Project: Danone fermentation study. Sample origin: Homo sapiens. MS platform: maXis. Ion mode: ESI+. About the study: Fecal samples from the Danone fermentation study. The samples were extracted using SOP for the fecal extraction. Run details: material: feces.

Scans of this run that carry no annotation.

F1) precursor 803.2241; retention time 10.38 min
strong, > 10 %:
801.5752 803.2222
weak, ≤ 10 %:
87.0427 115.0764 117.0867 157.1206 175.1296 177.1229 215.1460 267.1707 383.2586 389.2554 438.2925 505.3321 554.3830 737.5076 783.8754 795.5438 799.6207 800.5496 800.6191 801.2235

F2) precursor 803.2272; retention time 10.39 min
strong, > 10 %:
801.2315 801.5704 803.2239
weak, ≤ 10 %:
87.0431 99.0790 117.0899 186.1243 215.1479 233.1773 244.1667 447.2955 525.3561 554.3788 621.4200 737.5048 783.8734 795.5592 796.5551 799.5778 799.6241 800.5513 800.9002

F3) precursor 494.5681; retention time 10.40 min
strong, > 10 %:
494.5665
weak, ≤ 10 %:
87.0428 95.0836 173.0947 174.0604 203.1191 219.8597 229.1790 242.2727 270.3008 283.1752 434.0172 451.9752 453.2026 471.8047 492.5501

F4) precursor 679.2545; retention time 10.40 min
strong, > 10 %:
99.0786 117.0900 337.1048 365.1367 366.1390 438.2868 495.2665 551.3248 663.4542 664.4568 677.4036
weak, ≤ 10 %:
175.1329 233.1765 267.1762 305.8706 338.1076 389.2487 438.7863 439.2023 447.2928 563.3765 607.3921

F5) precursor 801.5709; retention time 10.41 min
strong, > 10 %:
87.0425 99.0786 117.0884 273.1901 438.2850 447.2912 525.3496 554.3729 563.3683 583.3840 621.4283 670.9620 679.4586 737.5045 795.5465 796.2222 797.6016 798.6130 799.5783 799.6246 799.9052 801.5667

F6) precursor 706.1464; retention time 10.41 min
strong, > 10 %:
117.0885 365.1345 366.1398 686.7977 687.1393 687.4712 706.1508
weak, ≤ 10 %:
81.0294 87.0424 175.1332 191.1048 258.1696 267.1778 365.0683 367.1348 467.3047 497.3209 621.4157 687.8110 703.5494 703.8286 704.4895

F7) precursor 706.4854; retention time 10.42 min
strong, > 10 %:
244.1665 365.1364 366.1411 686.8022 687.1372 703.8176 704.4803 706.4866
weak, ≤ 10 %:
99.0785 115.0759 117.0907 157.1226 186.1227 200.1230 267.1724 305.8738 563.3831 687.4794 703.5444 704.1483 704.8304 704.9811

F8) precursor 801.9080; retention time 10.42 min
strong, > 10 %:
87.0431 99.0771 117.0857 305.8679 496.3372 525.3564 525.8602 563.3773 583.3895 621.4166 641.9313 680.4730 737.4998 738.5256 795.5466 795.8849 798.5850 799.2456 799.5792 799.6238 800.0262 801.9078

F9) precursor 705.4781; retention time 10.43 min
strong, > 10 %:
87.0437 365.1346 366.1418 686.8118 687.1401 703.8187 705.4731
weak, ≤ 10 %:
117.0886 160.1420 175.1239 186.1228 197.1165 305.1957 365.0898 389.2510 408.2654 419.2577 619.3896 679.4523 688.1498 702.5032 703.5451

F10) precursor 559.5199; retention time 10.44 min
strong, > 10 %:
559.5195
weak, ≤ 10 %:
255.2369 420.9421 473.0255 494.3920 515.3243 516.3184 523.2815 537.7964 556.3264 556.3577 556.6125 556.8950 557.1278 557.3618 557.4412 557.5078

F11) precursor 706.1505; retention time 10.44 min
strong, > 10 %:
365.1372 366.1410 686.8040 687.1396 704.4778 706.1506
weak, ≤ 10 %:
87.0410 99.0778 101.0714 244.1622 257.1577 267.1758 313.1976 447.2883 467.3116 583.4023 621.4232 687.4815 703.1824 703.5164 703.8217 704.1538

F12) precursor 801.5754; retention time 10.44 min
strong, > 10 %:
99.0800 117.0911 159.1378 215.1486 313.1987 331.2169 351.2322 389.2682 438.2896 447.2974 467.3127 496.3279 525.8525 563.3739 612.4230 621.4204 641.9272 679.4596 795.5498 799.5687 799.6260 801.5675

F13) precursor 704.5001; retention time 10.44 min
strong, > 10 %:
87.0419 365.1364 366.1446 686.8155 687.1343 704.5052
weak, ≤ 10 %:
117.0897 175.1270 244.1670 267.1893 286.8601 302.1975 325.2231 337.1011 419.2560 420.2630 641.4543 677.4495 700.4814 701.3953 701.5342 701.5883

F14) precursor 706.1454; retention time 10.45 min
strong, > 10 %:
365.1381 366.1413 704.1559 704.4965 706.1477
weak, ≤ 10 %:
81.0282 87.0429 115.0744 200.1238 215.1470 233.1725 257.1584 305.8690 409.2702 447.2903 503.3148 563.3745 641.4592 686.7923 687.1390 703.5391 703.8226

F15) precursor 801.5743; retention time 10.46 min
strong, > 10 %:
87.0431 99.0804 117.0930 175.1342 186.1254 215.1500 244.1743 286.8543 351.2162 389.2470 438.2909 447.2973 467.3092 496.3318 505.3406 554.3668 621.4216 737.5085 795.5490 799.5404 799.6315 801.5715

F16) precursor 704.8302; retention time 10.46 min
strong, > 10 %:
81.0306 87.0425 115.0753 117.0896 206.1364 365.1371 366.1401 686.8094 687.1385 704.8206
weak, ≤ 10 %:
175.1334 314.2036 371.2393 389.2426 408.2639 409.2699 447.2823 447.3184 679.4622 701.4063 701.5327 702.5367

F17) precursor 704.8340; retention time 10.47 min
strong, > 10 %:
87.0425 117.0904 247.8295 365.1370 366.1384 447.2906 701.5335 702.5001 704.8316
weak, ≤ 10 %:
101.0964 115.0744 175.1313 233.1750 267.1860 305.8730 313.2003 438.2885 559.3600 686.7997 687.1390 701.6025

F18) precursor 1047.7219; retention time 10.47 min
strong, > 10 %:
1044.2255 1044.7435 1045.2383 1047.7222
weak, ≤ 10 %:
87.0432 175.1292 203.1270 389.2522 796.5268 853.5872 911.2703 911.6284 912.6224 960.6608 1018.7078 1019.2063 1019.7136 1023.7073 1024.2141 1024.7062 1045.1744 1045.7683

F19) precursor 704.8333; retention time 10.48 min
strong, > 10 %:
87.0423 101.0933 203.1272 233.1725 305.8717 365.1367 366.1396 438.2841 447.2975 467.3050 563.3622 679.4632 686.8112 704.8280
weak, ≤ 10 %:
115.0745 175.1332 247.8287 306.2045 371.2378 409.2673 496.8202 701.5279

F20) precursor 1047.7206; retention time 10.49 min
strong, > 10 %:
1044.2441 1044.7322 1045.2297 1047.7234
weak, ≤ 10 %:
87.0410 115.0718 117.0896 203.1310 233.1720 337.1026 371.2355 563.3699 680.4817 912.6168 1018.6874 1019.2269 1023.7108 1024.2052 1043.7655 1045.6353 1045.7397 1046.1621

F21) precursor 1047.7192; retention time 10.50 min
strong, > 10 %:
1044.2303 1044.7286 1045.2448 1047.7178
weak, ≤ 10 %:
87.0423 115.0741 117.0882 175.1314 229.1313 255.1532 359.2111 563.3619 680.4786 881.5884 969.6540 1019.2012 1023.7037 1024.1985 1043.7529 1045.7417 1045.8044 1045.8674

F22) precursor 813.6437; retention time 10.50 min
strong, > 10 %:
813.6412
weak, ≤ 10 %:
87.0418 99.0780 225.1227 283.2642 369.2662 527.3345 529.3510 701.5074 727.8724 728.5101 737.5311 791.5381 809.5943 809.6440 809.6945 810.0117 810.5746 811.5917 811.6422 811.7256 812.0554

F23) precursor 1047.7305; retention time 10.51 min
strong, > 10 %:
1044.2286 1044.7288 1045.2456 1045.7540 1047.7220
weak, ≤ 10 %:
81.0250 87.0450 115.0723 117.0891 175.1298 233.1684 389.2485 679.4542 737.5039 795.5474 853.5845 854.5761 911.6268 970.6721 1023.6971 1024.7111 1044.6061

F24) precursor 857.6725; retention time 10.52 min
strong, > 10 %:
857.6684
weak, ≤ 10 %:
90.9750 273.1910 283.2595 284.2632 344.9122 467.3116 496.3319 525.3624 553.3575 554.3718 583.3859 795.5566 802.8918 803.2166 803.5480 803.8951 853.6069 853.7136 854.5858 855.6216 855.7186

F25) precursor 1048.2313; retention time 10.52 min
strong, > 10 %:
1044.2338 1044.7366 1045.2457 1045.7513 1046.2581 1046.7079 1048.2317
weak, ≤ 10 %:
87.0431 115.0752 475.2915 679.4731 795.5535 853.5775 1018.7062 1023.7155 1024.2064 1024.7037 1044.6475 1045.1458 1046.4557 1046.4922 1046.6010

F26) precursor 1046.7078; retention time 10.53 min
strong, > 10 %:
87.0425 1044.2411 1044.7323 1046.7108
weak, ≤ 10 %:
117.0891 157.1069 233.1776 390.2545 505.3399 621.4265 679.4581 737.5005 738.5112 795.5512 796.5496 853.5856 854.5987 911.6268 1023.6830 1024.2179 1025.2169 1042.7778

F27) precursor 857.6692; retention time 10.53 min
strong, > 10 %:
857.6714
weak, ≤ 10 %:
117.0888 283.2624 284.2668 358.1306 438.2886 447.3004 525.3437 583.3856 641.4344 728.5009 802.8950 803.2197 803.5678 804.5621 853.6064 853.7413 854.5570 854.6345 854.7235 855.6342 855.9266

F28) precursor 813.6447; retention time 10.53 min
strong, > 10 %:
701.5094 813.6447
weak, ≤ 10 %:
87.0425 200.1217 283.2611 284.2625 285.2682 325.2345 417.2386 650.5751 702.5134 703.5106 769.5231 809.6529 809.6975 810.5865 810.7156 810.8901 811.3324 811.5978 811.6298 812.0475

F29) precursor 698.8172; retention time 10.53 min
strong, > 10 %:
81.0295 87.0419 99.0782 117.0906 175.1345 186.1257 233.1754 267.1768 291.2127 305.8677 409.2639 447.2934 496.3291 496.8293 505.3300 545.3694 559.5202 560.5308 621.4205 695.5273 696.4728 696.8052

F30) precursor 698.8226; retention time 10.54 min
strong, > 10 %:
81.0296 87.0415 99.0808 101.0954 117.0891 175.1361 186.1216 200.1217 233.1702 267.1744 273.1855 380.2513 409.2662 438.2824 447.2925 467.3093 505.3369 695.4772 695.5389 696.1304 696.4698 696.8016

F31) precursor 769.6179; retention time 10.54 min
strong, > 10 %:
767.6008 769.6166
weak, ≤ 10 %:
101.0682 191.1286 230.2368 283.2603 284.2646 293.2036 459.3146 463.1901 469.3026 487.3025 506.3009 701.5103 706.4968 765.5318 765.6184 766.5198 766.6027 766.6454 767.5308 767.6907

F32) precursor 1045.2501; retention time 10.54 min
strong, > 10 %:
87.0425 117.0902 186.1239 200.1183 505.3319 563.3723 621.4294 679.4675 680.4684 737.5082 795.5363 803.5555 853.5895 854.6074 1001.2327 1023.7026 1024.1925 1024.7043 1041.7291 1042.2620 1042.7435 1045.2494

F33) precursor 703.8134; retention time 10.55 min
strong, > 10 %:
81.0292 117.0891 175.1305 186.1237 233.1754 267.1748 286.8606 325.2213 365.1361 371.2441 380.2473 438.2868 447.2971 467.3099 496.3315 505.3328 563.3752 621.4200 679.4548 680.4662 699.4905 701.5280

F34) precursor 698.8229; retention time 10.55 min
strong, > 10 %:
81.0300 87.0421 117.0891 157.1223 175.1327 233.1721 267.1782 286.8481 287.1874 302.2102 344.9034 438.2873 447.2948 467.3039 505.3376 559.5142 563.3819 695.7307 695.9709 696.1336 696.4702 696.8043

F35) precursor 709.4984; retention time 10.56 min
strong, > 10 %:
365.1348 706.1484 706.4848 706.8189 707.1543 707.4850
weak, ≤ 10 %:
366.1366 641.5101 642.5178 705.4692 705.8070 707.8214

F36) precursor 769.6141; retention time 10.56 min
strong, > 10 %:
769.6147
weak, ≤ 10 %:
101.0708 117.0910 180.9820 194.1286 261.1547 284.2697 285.1521 455.3102 513.3698 533.3588 641.5074 642.5104 706.8274 757.1083 765.6609 766.6073 766.6596 767.4446 767.5092 767.5840 767.6274

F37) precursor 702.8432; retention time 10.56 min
strong, > 10 %:
81.0302 87.0429 117.0897 175.1301 186.1237 233.1746 267.1774 305.8703 325.2222 365.1360 380.2452 389.2475 438.2861 447.2895 467.3100 496.3290 505.3362 621.4185 679.4608 699.4702 699.9770 700.4889

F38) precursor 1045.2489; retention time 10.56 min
strong, > 10 %:
87.0424 99.0790 117.0914 157.1042 175.1325 233.1754 505.3292 563.3711 564.3830 621.4184 679.4538 737.4955 738.5133 795.5556 796.5443 911.6184 1024.1992 1024.6921 1041.7483 1042.2452 1045.2544
weak, ≤ 10 %:
186.1301

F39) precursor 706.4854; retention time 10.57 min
strong, > 10 %:
365.1353 641.5144 706.4850
weak, ≤ 10 %:
81.0296 117.0891 186.1246 233.1730 267.1757 273.1891 305.8741 366.1389 409.2667 447.2936 467.3077 496.3261 505.3315 642.5209 679.4562 703.8237 704.1443 704.4949 704.8296

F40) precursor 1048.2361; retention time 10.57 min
strong, > 10 %:
1045.7582 1046.7065 1048.2314
weak, ≤ 10 %:
87.0438 99.0787 389.2496 447.2866 505.3333 563.3721 621.4232 679.4567 680.4685 737.5001 738.5092 795.5519 853.5870 911.6377 1024.1995 1044.2290 1044.7454 1045.2549 1046.2585

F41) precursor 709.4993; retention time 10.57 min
strong, > 10 %:
365.1354 641.5105 706.1501 706.4849 706.8198 707.1545 707.4858
weak, ≤ 10 %:
366.1393 642.5135 705.8011 706.3710 707.8251

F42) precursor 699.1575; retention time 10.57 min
strong, > 10 %:
80.9479 81.0288 87.0443 117.0894 175.1318 186.1233 233.1767 313.1992 331.2079 351.2267 380.2517 389.2524 409.2682 438.2916 447.2982 467.3091 496.3239 496.8300 505.3367 621.4203 679.4631 696.4883

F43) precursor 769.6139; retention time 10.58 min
strong, > 10 %:
769.6171
weak, ≤ 10 %:
101.0689 117.0891 248.1593 284.2636 295.2050 365.1846 396.0680 409.2785 420.2617 428.2841 457.2780 487.3020 513.3759 641.5132 642.5121 706.4871 735.4879 765.5926 766.5187 766.5884 767.6000

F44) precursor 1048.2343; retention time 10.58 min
strong, > 10 %:
1045.2571 1045.7526 1046.2551 1046.7070 1048.2330
weak, ≤ 10 %:
87.0419 99.0790 117.0913 157.1232 186.1273 505.3312 563.3776 621.4218 679.4546 737.5012 795.5438 853.5840 969.6630 1024.2052 1044.2291 1044.7412 1046.1637

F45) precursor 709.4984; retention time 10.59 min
strong, > 10 %:
365.1366 641.5120 706.1512 706.4854 706.8205 707.1539 707.4894
weak, ≤ 10 %:
366.1407 642.5167 705.8005 707.8239

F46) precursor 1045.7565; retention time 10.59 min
strong, > 10 %:
81.0298 87.0421 117.0886 175.1333 186.1260 291.2142 389.2447 447.2902 563.3705 621.4205 679.4600 737.4913 795.5396 796.5468 853.5897 854.5809 911.6293 912.6218 969.6750 1043.2705 1044.2292 1045.7594

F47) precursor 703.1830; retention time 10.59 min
strong, > 10 %:
87.0418 99.0784 117.0893 175.1321 186.1234 233.1718 267.1768 305.8713 325.2202 365.1375 380.2484 389.2513 409.2639 438.2847 447.2943 467.3098 496.3284 505.3355 525.3519 563.3773 621.4226 679.4622

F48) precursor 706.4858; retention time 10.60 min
strong, > 10 %:
706.4844
weak, ≤ 10 %:
99.0799 117.0895 157.1193 175.1317 186.1230 244.1619 247.8301 267.1796 305.8723 325.2198 365.1361 389.2504 409.2697 438.2875 505.3377 525.3528 641.5125 642.5186 679.4637 704.4946 704.8343

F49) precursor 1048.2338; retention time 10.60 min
strong, > 10 %:
1045.7538 1046.7061 1048.2307
weak, ≤ 10 %:
87.0427 331.2101 389.2473 505.3323 563.3681 621.4138 679.4528 737.5020 795.5443 853.5865 854.5889 911.6313 969.6642 1027.7039 1044.2196 1044.7334 1045.2570 1046.2554 1046.5985

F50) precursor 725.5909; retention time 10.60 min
strong, > 10 %:
87.0417 685.4357 686.4346 706.1497 706.4867 706.8189 707.1442 725.5908
weak, ≤ 10 %:
215.1531 412.3721 607.3772 664.4564 668.4580 685.3699 687.3877 687.4402 702.0427 722.5159 722.5748 723.5010 723.5530 723.5876

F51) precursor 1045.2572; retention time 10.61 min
strong, > 10 %:
81.0307 87.0423 99.0789 117.0897 203.1246 505.3336 563.3756 621.4209 679.4583 737.4955 795.5513 796.5535 853.5862 911.6320 969.6473 969.6951 1023.7026 1024.2073 1027.7046 1042.7605 1043.2720 1045.2561

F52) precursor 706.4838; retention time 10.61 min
strong, > 10 %:
706.4839
weak, ≤ 10 %:
99.0790 117.0888 157.1217 175.1307 186.1228 215.1430 267.1777 273.1845 305.8683 325.2233 365.1353 366.1385 438.2874 447.2916 505.3324 563.3737 621.4171 641.5114 679.4558 704.4935 704.8312

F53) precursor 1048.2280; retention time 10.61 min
strong, > 10 %:
1045.7521 1048.2286
weak, ≤ 10 %:
87.0399 117.0906 157.1018 447.2933 505.3310 563.3735 621.4182 679.4554 737.5085 738.5076 795.5450 796.5428 853.6030 969.6570 1027.7069 1044.2222 1044.7375 1045.2522 1046.2571 1046.6975

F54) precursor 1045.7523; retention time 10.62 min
strong, > 10 %:
101.0952 117.0899 505.3312 563.3762 621.4223 679.4599 737.5134 795.5393 853.5837 854.6118 911.6310 1043.2740 1044.2460 1045.7513
weak, ≤ 10 %:
389.2528 447.2861 680.4720 796.5443 969.6622 1023.6964 1042.7516 1043.7609

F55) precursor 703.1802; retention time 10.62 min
strong, > 10 %:
99.0787 117.0891 157.1211 175.1310 186.1235 233.1715 247.8288 267.1774 305.8734 365.1336 389.2513 409.2665 438.2856 447.2922 467.3086 467.8159 505.3338 563.3740 621.4140 679.4567 699.4764 699.9803

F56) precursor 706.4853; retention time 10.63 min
strong, > 10 %:
706.4852
weak, ≤ 10 %:
81.0292 99.0793 117.0899 175.1332 186.1256 215.1449 233.1740 244.1641 247.8309 325.2166 363.9138 365.1342 366.1386 380.2448 438.2911 447.2955 505.3326 621.4197 679.4557 704.4968 704.8311

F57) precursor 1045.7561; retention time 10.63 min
strong, > 10 %:
81.0301 99.0798 117.0896 186.1219 389.2556 447.2919 505.3342 506.3362 563.3779 621.4138 737.4947 795.5352 796.5559 853.5811 855.5768 911.6409 969.6747 970.6694 1042.7361 1043.2692 1044.2358 1045.7538

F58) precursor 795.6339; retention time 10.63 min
strong, > 10 %:
793.4920 795.6314
weak, ≤ 10 %:
115.0749 117.0892 157.1258 175.1299 206.1418 267.1790 409.2729 438.2824 438.7913 447.2944 485.2874 505.3320 525.3493 554.3744 679.4650 737.5018 747.4933 748.5004 792.6480 793.6384

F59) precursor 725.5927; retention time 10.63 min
strong, > 10 %:
685.4323 686.4382 706.1490 706.4772 706.8176 723.5717 725.5888
weak, ≤ 10 %:
81.0281 87.0430 186.1237 233.1714 283.2623 284.2632 285.8566 337.1112 685.3404 687.4445 707.1539 722.4968 722.5824 723.5021 723.8386

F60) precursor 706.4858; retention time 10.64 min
strong, > 10 %:
706.4846
weak, ≤ 10 %:
117.0887 157.1211 175.1323 186.1255 215.1468 233.1762 244.1661 267.1769 305.8738 325.2203 365.1369 409.2664 438.2896 447.2900 467.3050 505.3355 621.4188 641.5101 679.4585 704.4980 704.8337
